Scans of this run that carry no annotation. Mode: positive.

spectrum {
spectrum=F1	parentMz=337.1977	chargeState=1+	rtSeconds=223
59.0494 / 4
91.0540 / 3
97.0647 / 3
99.0440 / 2
109.0646 / 3
123.0802 / 3
131.0702 / 3
151.0387 / 3
187.1325 / 3
249.1460 / 2
277.1047 / 3
319.1526 / 3
319.1892 / 3
337.1996 / 100
}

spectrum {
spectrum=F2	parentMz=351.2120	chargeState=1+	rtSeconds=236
58.0654 / 59
91.0542 / 64
95.0855 / 55
99.0440 / 88
109.0648 / 56
123.0416 / 49
123.0804 / 100
125.0959 / 51
195.1013 / 53
251.1249 / 55
293.1360 / 61
293.1725 / 79
333.1676 / 68
333.2048 / 99
}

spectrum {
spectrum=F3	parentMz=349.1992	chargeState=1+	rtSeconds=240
85.0647 / 2
95.0854 / 2
97.0648 / 2
99.0441 / 3
107.0854 / 2
109.0649 / 2
111.0803 / 2
123.0804 / 3
125.0960 / 2
135.0804 / 2
165.0908 / 2
291.1571 / 3
331.1895 / 3
349.1982 / 100
}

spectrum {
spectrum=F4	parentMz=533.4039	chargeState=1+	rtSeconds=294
83.0855 / 2
97.0648 / 1
99.0440 / 2
107.0855 / 2
121.1010 / 1
123.0806 / 1
125.0959 / 2
184.0736 / 1
227.1270 / 2
377.1931 / 1
401.2160 / 1
417.2266 / 1
475.2679 / 2
533.4032 / 100
}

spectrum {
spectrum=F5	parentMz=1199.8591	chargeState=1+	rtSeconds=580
1199.8574 / 100
}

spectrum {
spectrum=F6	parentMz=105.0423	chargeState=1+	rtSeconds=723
58.0654 / 15
60.0810 / 48
64.0159 / 100
87.0441 / 2
105.0447 / 8
}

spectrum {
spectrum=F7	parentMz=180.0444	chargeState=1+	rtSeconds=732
56.9651 / 79
97.9913 / 44
98.9612 / 8
111.9683 / 13
113.9637 / 20
116.0019 / 24
116.9719 / 100
129.9790 / 6
131.9742 / 11
139.0179 / 11
139.9879 / 83
148.9617 / 5
154.9900 / 5
157.9737 / 5
}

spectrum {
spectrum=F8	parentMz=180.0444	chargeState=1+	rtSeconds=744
56.9651 / 20
70.9418 / 17
72.9371 / 9
97.9913 / 12
111.9683 / 100
113.9636 / 46
116.9718 / 28
129.9789 / 49
131.9742 / 24
139.9632 / 29
139.9879 / 18
152.9948 / 15
154.9901 / 8
157.9737 / 44
}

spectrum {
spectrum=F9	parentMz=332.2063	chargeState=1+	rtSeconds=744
149.0597 / 100
228.8737 / 14
246.8843 / 26
253.8805 / 49
264.8723 / 35
266.8744 / 12
267.8728 / 26
268.8686 / 43
281.8753 / 17
282.8832 / 25
285.8837 / 20
286.8795 / 40
308.9003 / 15
309.8672 / 22
}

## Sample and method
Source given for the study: built environment
Mass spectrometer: Q Exactive
Surface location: floor_office
Extract: 50% ethanol
Setting: research building
Material: cloth surface swab
Method: C18 positive ESI Q Exactive Plus
Data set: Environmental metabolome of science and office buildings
